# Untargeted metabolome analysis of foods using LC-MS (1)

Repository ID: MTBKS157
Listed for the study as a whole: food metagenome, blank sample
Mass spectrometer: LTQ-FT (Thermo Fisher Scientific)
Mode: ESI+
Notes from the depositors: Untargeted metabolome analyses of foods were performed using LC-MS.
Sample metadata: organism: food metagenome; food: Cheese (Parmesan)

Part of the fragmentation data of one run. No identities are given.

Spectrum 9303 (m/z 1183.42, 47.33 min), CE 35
1135.44=100%  1139.54=54%  1151.07=46%  997.57=43%  1161.46=40%  714.37=40%  1162.93=36%  1081.85=34%  795.85=32%  1149.98=29%  1059.42=29%  672.63=28%  737.52=28%  847.74=25%  512.31=24%  850.57=24%  1154.64=23%  716.74=22%  1162.07=21%  838.69=20%  1000.71=20%  605.46=20%  887.62=18%  1048.25=17%  1115.15=16%  1122.28=14%  649.49=14%  824.56=13%  1167.95=12%  1097.57=12%  973.80=12%  567.35=11%  1152.69=10%  899.86=10%  1085.09=9%  1105.62=8%

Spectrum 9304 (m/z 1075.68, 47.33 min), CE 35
1057.65=100%  999.06=100%  1056.40=76%  962.97=74%  1031.30=70%  793.51=69%  653.10=68%  1034.75=65%  1037.83=50%  393.01=49%  1005.06=49%  367.65=36%  733.77=28%  897.31=28%  991.21=24%  835.29=24%  1051.72=22%  585.59=22%  976.50=22%  871.81=21%  643.69=19%  756.95=19%  621.22=18%  958.32=18%  946.15=18%  620.56=16%  977.70=14%  1061.16=14%  1000.59=13%  1058.87=11%  625.01=11%  636.59=11%  941.60=11%  919.13=11%  575.72=11%  784.16=11%

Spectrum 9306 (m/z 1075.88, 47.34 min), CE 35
1051.94=100%  1039.66=96%  825.66=33%  865.71=29%  1031.43=27%  1005.17=22%  948.13=20%  1012.27=19%  742.82=18%  732.69=17%  1025.95=15%  928.95=15%  739.05=15%  905.92=15%  863.89=14%  916.15=14%  817.96=13%  781.69=13%  643.32=12%  548.06=12%  883.75=12%  821.27=12%  721.86=11%  1058.55=10%  663.52=10%  535.04=10%  1057.33=9%  929.65=9%  585.54=6%  1054.55=6%  478.71=5%  722.91=5%  413.21=4%  894.34=4%  438.27=4%  474.19=4%

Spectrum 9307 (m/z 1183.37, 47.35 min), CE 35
1152.99=100%  1150.80=39%  1166.64=38%  636.96=37%  627.18=33%  1106.36=29%  1151.84=28%  1056.86=27%  1020.15=24%  1021.13=24%  972.75=23%  947.01=22%  1160.52=22%  1113.05=21%  730.39=20%  1109.39=20%  898.61=18%  1137.58=18%  906.32=15%  743.95=15%  526.37=13%  795.63=11%  938.30=9%  1061.18=8%  1145.23=7%  1162.11=7%  1059.35=6%  1049.76=5%  714.56=5%  1158.66=4%  415.13=4%  328.38=4%  770.52=3%

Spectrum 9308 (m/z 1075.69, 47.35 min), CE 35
1037.96=100%  901.41=88%  786.67=74%  1062.79=72%  898.99=71%  661.34=48%  735.68=43%  969.16=42%  782.83=41%  990.93=39%  792.21=31%  1058.99=28%  1047.75=24%  795.32=24%  327.68=23%  904.52=23%  1013.80=21%  1053.54=20%  945.30=18%  411.27=18%  1058.04=18%  973.36=17%  409.36=16%  770.41=16%  346.32=15%  833.79=15%  488.19=14%  921.28=14%  454.36=13%  704.69=13%  757.54=12%  1054.51=9%  613.49=9%  974.44=9%  1046.54=8%  459.62=8%

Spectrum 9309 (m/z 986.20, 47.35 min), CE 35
960.04=100%  868.05=62%  786.63=59%  869.63=46%  867.35=32%  452.38=27%  458.52=25%  799.27=22%  335.45=21%  696.49=20%  961.11=13%  852.43=13%  273.30=12%

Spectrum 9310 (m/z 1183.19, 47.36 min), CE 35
1109.77=100%  740.28=89%  1095.02=78%  1139.46=26%  848.56=17%  383.53=16%  1155.63=13%  760.19=12%  842.65=11%  697.36=11%  691.20=10%  735.72=9%  1166.63=7%  964.74=7%  1034.61=7%  1035.65=7%  731.33=6%

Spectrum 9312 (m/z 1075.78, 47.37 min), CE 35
1036.88=100%  897.05=99%  1005.62=55%  1057.49=45%  944.33=33%  748.25=30%  870.41=30%  873.53=27%  1058.61=26%  973.56=23%  622.13=21%  731.77=21%  731.00=19%  871.37=19%  863.62=17%  1047.02=17%  965.58=16%  1011.68=15%  743.86=15%  419.56=15%  935.38=15%  625.30=15%  867.30=14%  977.53=14%  1055.12=13%  1061.63=13%  478.42=13%  1056.50=13%  613.27=13%  1038.28=13%  783.42=12%  525.70=11%  992.53=10%  684.72=10%  1032.61=10%  782.73=9%

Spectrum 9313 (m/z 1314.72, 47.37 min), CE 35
1295.94=100%  1288.75=29%  1083.63=25%  1084.47=18%  1279.76=12%  1094.69=9%  1170.51=9%  1245.76=8%  1182.28=7%  1151.89=7%  1098.21=6%  1269.51=6%  1215.31=5%  1065.17=5%  898.94=4%  1103.70=4%  1141.10=4%  1291.35=4%  906.60=4%  582.49=3%  1188.52=3%  1124.63=3%  1080.07=3%  1297.74=3%  1020.54=3%  1070.54=3%  461.21=3%  583.28=2%  1183.06=2%  863.28=2%  1088.29=2%  1062.83=2%  1152.85=2%  922.73=2%

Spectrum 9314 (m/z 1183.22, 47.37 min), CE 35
1084.00=100%  1151.47=92%  1155.39=83%  1166.02=69%  1136.23=39%  1140.22=24%  846.34=22%  636.62=22%  1089.14=20%  1104.99=17%  957.58=13%  915.72=12%  673.62=12%  847.63=12%  989.02=11%  442.21=9%  560.06=9%  1114.69=8%  932.63=7%  660.74=7%  829.44=6%

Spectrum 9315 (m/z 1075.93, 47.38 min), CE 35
1033.62=100%  1056.62=93%  1054.34=92%  1035.52=69%  863.19=54%  754.28=51%  792.18=41%  1006.63=38%  676.50=34%  1034.32=30%  1032.20=29%  725.20=28%  1007.54=26%  835.50=26%  920.66=25%  901.67=24%  814.03=23%  839.85=21%  793.51=18%  1061.66=18%  790.09=13%  866.65=13%  825.78=12%  1020.98=10%  974.14=10%  464.66=9%  1057.87=8%  730.33=8%  654.50=8%  731.65=7%  595.23=7%  933.21=7%  783.57=6%  624.36=6%  673.46=5%  568.40=5%

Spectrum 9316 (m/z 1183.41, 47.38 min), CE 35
1150.73=100%  1164.92=60%  1158.62=49%  1083.30=49%  1031.48=43%  636.33=32%  1148.67=32%  1149.31=28%  1152.88=24%  1166.47=21%  1062.67=21%  654.87=20%  1139.37=19%  1080.10=18%  486.26=17%  1161.96=13%  1070.25=13%  1090.76=12%  1163.04=12%  868.25=11%  696.50=10%  937.86=10%  1114.19=10%  828.53=9%  668.73=9%  616.64=9%  977.74=9%  1140.03=9%  1151.53=8%  1036.74=8%  1124.25=7%  1052.54=7%  1169.72=7%  864.89=7%  826.01=6%  626.94=6%

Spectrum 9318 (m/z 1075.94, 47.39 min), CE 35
863.51=100%  1056.57=60%  791.54=36%  1053.60=23%  792.26=23%  965.55=19%  446.08=17%  987.76=15%  855.80=14%  742.53=13%  1065.31=11%  683.17=9%  978.29=7%  1029.95=5%  1003.86=5%  786.65=5%  380.44=5%  673.52=4%  759.25=4%  476.19=3%

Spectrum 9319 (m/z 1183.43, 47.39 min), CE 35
1038.55=100%  1083.42=91%  1080.23=84%  1134.72=80%  636.38=71%  969.45=71%  1136.14=70%  1113.07=67%  1098.76=62%  1151.00=62%  897.57=56%  1165.37=45%  1159.90=37%  1109.91=37%  1124.31=36%  1162.84=33%  1080.94=28%  1091.48=28%  783.77=27%  1061.62=24%  1045.95=24%  962.80=22%  543.97=21%  999.14=17%  1146.74=16%  1034.94=16%  1020.32=14%  467.39=14%  522.00=14%  1005.65=13%  724.39=13%  481.48=12%  998.04=11%  1023.13=11%  1138.74=11%  1152.99=11%

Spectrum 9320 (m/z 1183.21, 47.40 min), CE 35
1125.14=100%  1083.35=97%  1159.56=92%  1076.87=43%  1153.05=28%  980.75=27%  1153.86=18%  1084.45=16%  1035.44=15%  1149.89=15%  921.99=14%  719.51=13%  1015.20=13%  1165.99=10%  1026.97=8%  886.50=8%  982.58=8%  1097.64=8%  1170.69=7%  440.78=7%  401.54=7%  1096.37=6%  1122.39=5%  1151.97=5%

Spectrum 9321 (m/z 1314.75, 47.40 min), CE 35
1295.89=100%  1259.51=45%  1164.80=39%  1242.86=32%  1280.80=32%  953.44=31%  752.49=17%  1297.45=12%  625.58=12%  1302.68=12%  1153.08=12%  1035.98=11%  1034.69=11%  622.25=11%  850.75=10%  1178.34=10%  915.30=10%  1151.96=8%  962.34=8%  1287.91=7%  628.15=6%  1202.95=6%  1094.22=5%  944.25=3%

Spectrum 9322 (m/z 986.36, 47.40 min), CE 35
969.08=100%  929.96=64%  792.24=48%  892.13=39%  633.64=29%  732.00=17%  702.46=16%  800.73=13%  624.63=13%  424.05=12%  322.80=8%  840.11=6%  725.08=5%

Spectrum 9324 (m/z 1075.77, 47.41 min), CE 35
942.41=100%  1058.24=97%  826.15=67%  1002.99=57%  984.47=50%  1059.12=36%  1020.65=34%  987.06=31%  742.65=31%  865.48=31%  1017.80=23%  782.77=21%  947.77=19%  838.90=19%  404.11=19%  993.63=16%  1019.60=15%  337.04=11%  921.49=11%  975.34=10%  331.43=10%  900.73=8%  827.45=8%

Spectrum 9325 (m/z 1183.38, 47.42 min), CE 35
1135.45=100%  1158.90=73%  1080.20=51%  1083.05=51%  1152.96=43%  1034.91=40%  636.21=39%  1156.98=35%  1152.15=35%  1136.47=28%  1066.33=26%  1161.38=26%  1147.38=26%  1148.76=25%  742.54=21%  1164.99=20%  968.95=19%  791.80=18%  1096.58=17%  1042.10=16%  992.97=14%  1151.20=13%  973.17=13%  1159.81=13%  1023.42=12%  1080.87=12%  1005.97=12%  1127.31=12%  720.67=11%  669.52=11%  616.97=11%  442.96=11%  1046.16=11%  1052.74=10%  900.22=10%  1149.73=10%

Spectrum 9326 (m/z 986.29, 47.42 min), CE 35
965.80=100%  742.56=53%  959.01=39%  967.85=33%  918.14=30%  658.45=25%  856.36=22%  957.98=17%  934.14=17%  899.74=13%  952.40=12%  722.57=12%  420.33=9%  788.00=8%  781.63=8%  966.53=8%  744.15=7%  388.11=7%  854.12=6%  872.28=5%  967.25=4%  523.61=4%  826.85=4%  956.92=3%  961.59=3%  960.10=3%  624.57=3%  968.87=3%

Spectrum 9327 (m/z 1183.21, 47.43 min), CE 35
1156.89=100%  1080.36=72%  862.49=63%  1032.82=60%  1166.68=57%  1131.93=51%  900.84=44%  635.85=43%  1164.92=32%  1142.14=31%  653.46=31%  1095.04=28%  954.67=27%  1118.47=24%  1077.31=23%  1140.76=22%  1083.54=22%  1147.58=21%  1081.04=20%  1038.75=20%  1089.65=18%  1155.69=18%  921.73=18%  1132.77=18%  1153.09=18%  972.36=17%  1104.08=16%  626.96=16%  1105.10=16%  1111.57=16%  709.49=15%  714.31=15%  1150.94=14%  1138.91=13%  1148.69=11%  948.75=11%

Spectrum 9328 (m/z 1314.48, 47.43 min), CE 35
1173.95=100%  1016.41=86%  1226.67=66%  1079.97=63%  1297.97=56%  1302.35=44%  1183.69=43%  974.43=41%  843.39=41%  1286.99=41%  1069.40=37%  686.48=32%  458.30=25%  987.41=24%  977.81=24%  1087.86=24%  1295.72=23%  604.10=22%  862.06=21%  1296.88=21%  1278.86=20%  893.66=18%  503.90=17%  876.30=17%  652.18=16%  989.63=14%  1104.70=14%  419.46=9%

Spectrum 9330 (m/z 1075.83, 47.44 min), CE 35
1054.72=100%  1012.69=75%  1034.06=54%  841.92=47%  791.78=41%  900.83=40%  898.66=33%  978.88=33%  1005.77=27%  576.75=27%  528.50=21%  982.14=19%  1013.71=19%  864.54=18%  1057.63=18%  929.73=17%  990.30=17%  853.26=17%  894.50=16%  736.60=16%  831.02=16%  1042.43=15%  617.95=15%  1040.83=14%  497.99=14%  1009.06=13%  1006.75=13%  921.77=13%  955.24=13%  1031.93=13%  746.80=11%  816.94=11%  656.42=11%  732.84=11%  1034.87=10%  507.56=10%

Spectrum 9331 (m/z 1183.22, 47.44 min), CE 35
1158.67=100%  1060.32=39%  787.26=21%  1164.88=19%  1151.02=18%  1161.34=18%  1076.83=16%  742.57=15%  719.39=13%  900.35=13%  1052.99=13%  989.59=12%  1139.01=12%  743.18=10%  883.70=9%  1137.07=7%  694.24=6%  1159.80=6%  566.90=6%  547.84=5%  494.22=5%  1094.06=5%  1109.11=4%  1152.01=4%  1152.89=3%  1095.78=2%  751.69=2%  901.13=2%  636.05=2%

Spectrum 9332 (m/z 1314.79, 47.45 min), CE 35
1182.33=100%  1162.28=83%  1279.83=83%  779.85=66%  1296.90=50%  1283.81=31%  594.60=29%  1297.91=26%  894.15=25%  757.28=15%  898.89=12%  1095.12=12%  1241.77=8%  1067.95=8%  1133.43=7%  443.13=7%  1021.21=6%

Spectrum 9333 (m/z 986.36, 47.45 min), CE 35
833.44=100%  897.45=78%  954.75=67%  731.49=52%  936.07=51%  743.73=49%  740.53=44%  433.24=30%  957.26=26%  772.04=16%  736.99=15%  900.81=12%  544.33=8%  543.03=7%

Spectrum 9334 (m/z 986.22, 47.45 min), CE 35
966.95=100%  678.43=85%  856.30=78%  720.63=65%  580.05=55%  901.94=47%  970.03=42%  571.49=38%  614.46=38%  972.15=26%  702.96=26%  671.41=24%  854.51=22%  378.09=21%  713.92=20%  414.40=19%  866.12=19%  968.14=16%  827.09=13%  754.22=11%  966.34=7%

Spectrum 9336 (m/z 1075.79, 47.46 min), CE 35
1035.83=100%  1010.95=56%  1036.84=36%  1059.35=20%  1047.27=20%  990.78=18%  1034.81=16%  966.57=16%  1040.45=16%  842.60=15%  420.80=15%  732.23=12%  1038.71=12%  1053.64=10%  850.35=10%  901.55=9%  1005.29=9%  853.53=9%  1057.88=9%  628.33=8%  1037.58=7%  742.55=6%  922.86=6%  863.30=6%  865.54=6%  1050.69=6%  754.83=6%  900.74=6%  1017.45=6%  633.03=5%  936.16=5%  872.75=5%  838.65=5%  1044.90=4%  898.76=4%  765.63=4%

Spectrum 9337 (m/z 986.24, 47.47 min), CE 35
915.23=100%  605.69=27%  743.11=25%  977.13=20%  968.30=15%  725.37=14%  711.33=9%  402.14=9%

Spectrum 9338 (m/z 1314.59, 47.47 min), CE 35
1288.74=100%  1264.37=68%  1295.76=65%  1279.83=50%  1182.43=39%  1238.13=31%  742.99=27%  508.51=25%  1152.09=24%  1240.78=24%  562.03=21%  1296.85=20%  1299.25=20%  856.78=19%  898.48=12%  1048.44=11%  812.60=11%  1095.59=9%  1035.80=9%  1282.82=9%  1297.85=9%  1202.84=9%  1286.46=9%  641.55=8%  958.83=8%  1105.02=8%  838.62=8%  1017.41=7%  1184.30=7%  580.54=7%  1056.57=7%  871.68=7%  1196.37=7%  711.07=5%  969.09=5%  1142.26=4%

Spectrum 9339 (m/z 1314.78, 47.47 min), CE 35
1295.91=100%  1288.60=57%  1041.43=32%  1240.33=29%  1229.45=29%  1263.52=23%  1218.26=23%  1034.70=23%  1300.09=21%  1292.19=19%  1205.88=18%  1151.73=16%  1103.01=15%  1285.79=14%  831.08=14%  1023.06=14%  1196.68=14%  876.46=14%  1290.02=13%  1276.26=12%  1188.58=12%  1299.16=11%  970.75=10%  1243.32=9%  1262.30=8%  1170.91=7%  1015.66=7%  1096.29=7%  921.69=7%  1290.87=7%  1269.81=7%  1286.42=6%  649.06=6%  1297.40=6%  1244.33=6%  1035.73=5%

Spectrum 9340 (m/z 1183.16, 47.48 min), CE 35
1091.16=100%  1147.73=71%  1079.99=69%  1037.74=47%  1139.33=42%  1132.77=36%  1167.33=30%  1115.08=29%  484.63=28%  1107.23=28%  928.59=25%  938.77=15%  1035.51=14%  1081.25=11%  864.86=11%  898.30=11%  997.73=11%  875.44=10%  730.75=10%  720.57=10%  1098.15=9%  891.76=9%  1014.00=9%  647.55=9%  511.48=9%  459.99=8%  526.46=8%  743.02=8%  1074.36=6%  905.26=6%  823.64=6%  1165.72=5%  628.51=4%  899.62=4%  956.55=3%  1153.02=3%

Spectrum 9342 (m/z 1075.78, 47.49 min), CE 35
1054.80=100%  1055.75=88%  1028.66=33%  988.54=29%  769.56=25%  982.61=25%  791.89=24%  1022.02=22%  944.83=21%  957.47=20%  854.03=20%  866.69=16%  973.50=16%  1034.97=15%  857.79=15%  343.13=14%  742.53=13%  732.67=13%  1034.21=12%  725.03=12%  824.90=11%  899.95=11%  667.78=11%  633.23=10%  854.81=9%  795.66=9%  1024.53=8%  458.06=8%  984.00=8%  979.12=7%  442.64=7%  929.76=7%  624.45=7%  825.71=6%  807.86=6%  783.57=5%

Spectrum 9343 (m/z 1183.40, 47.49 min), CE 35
1147.59=100%  636.07=98%  1170.30=75%  1133.43=54%  1038.42=54%  1152.19=53%  1165.27=51%  1083.47=43%  1045.85=39%  1099.04=39%  1158.81=38%  1159.82=33%  1146.12=33%  1034.83=30%  1150.62=29%  1167.00=29%  1144.98=28%  743.50=27%  1084.94=27%  741.35=27%  1094.76=25%  1102.39=25%  1161.72=25%  708.58=25%  1109.41=25%  1103.98=24%  931.14=24%  1080.54=24%  1122.39=23%  1156.07=22%  1105.72=22%  1055.61=21%  786.36=21%  709.69=21%  1156.70=21%  915.47=20%

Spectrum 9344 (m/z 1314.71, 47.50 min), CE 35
1301.70=100%  1103.49=99%  1190.36=85%  1123.27=56%  713.19=42%  1036.78=39%  1187.05=34%  1305.15=33%  1297.11=28%  1298.87=27%  511.05=23%  1094.87=20%  740.67=12%  843.71=11%

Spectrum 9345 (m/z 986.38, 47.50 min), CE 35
969.67=100%  941.72=56%  937.74=32%  948.44=30%  725.33=26%  964.09=24%  676.68=23%  959.28=23%  491.12=20%  868.97=18%  826.84=16%  825.88=14%  834.07=12%  682.33=11%  647.97=10%  961.78=10%  754.79=10%  958.09=10%  792.62=9%  711.52=8%  653.72=8%  962.65=8%  654.48=8%  862.66=8%  688.73=8%  966.39=7%  925.10=7%  918.40=7%  728.49=7%  624.04=6%  939.78=5%  873.52=5%  943.89=5%  781.80=5%  732.30=5%  612.04=4%

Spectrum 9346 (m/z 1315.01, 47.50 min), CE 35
1295.92=100%  1279.86=14%  1288.81=13%  1083.49=12%  1263.75=11%  1218.07=9%  1243.30=9%  1094.91=7%  1290.48=7%  1151.78=6%  1237.74=6%  731.43=5%  1265.26=4%  1152.49=4%  1259.19=4%  1102.99=3%  1273.80=3%  921.95=3%  1287.05=3%  1293.63=3%  1297.09=3%  1283.47=3%  1188.67=3%  1262.04=2%  1188.00=2%

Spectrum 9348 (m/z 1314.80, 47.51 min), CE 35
1279.88=100%  1296.51=58%  1297.39=28%  1107.17=27%  1268.46=25%  1114.62=23%  1200.64=20%  976.72=18%  668.47=16%  1170.71=13%  410.50=12%  983.65=10%  1278.79=8%  1264.74=4%

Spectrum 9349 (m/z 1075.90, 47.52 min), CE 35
1053.21=100%  1055.36=60%  853.54=52%  1035.79=49%  1034.55=47%  900.94=46%  1039.50=42%  1054.59=38%  1037.35=35%  865.61=34%  1015.37=27%  924.46=27%  945.17=24%  668.33=20%  653.51=20%  1005.97=18%  1013.15=17%  567.40=16%  551.74=15%  980.43=15%  527.87=15%  708.43=14%  915.32=13%  1058.08=13%  672.56=12%  864.48=12%  673.25=11%  547.88=11%  903.91=9%  887.65=9%  595.44=9%  711.82=8%  1061.41=8%  820.62=7%  1058.69=7%  589.51=7%

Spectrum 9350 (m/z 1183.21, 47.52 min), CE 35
1132.72=100%  1133.47=79%  1112.91=75%  1097.18=65%  856.99=57%  582.37=53%  784.61=49%  1147.15=49%  957.79=34%  854.59=31%  988.35=31%  1118.02=30%  1120.92=28%  435.02=24%  606.44=21%  838.59=21%  466.49=14%  898.86=14%  930.45=14%  1023.27=13%  966.58=12%  785.28=8%  527.37=8%  571.18=5%
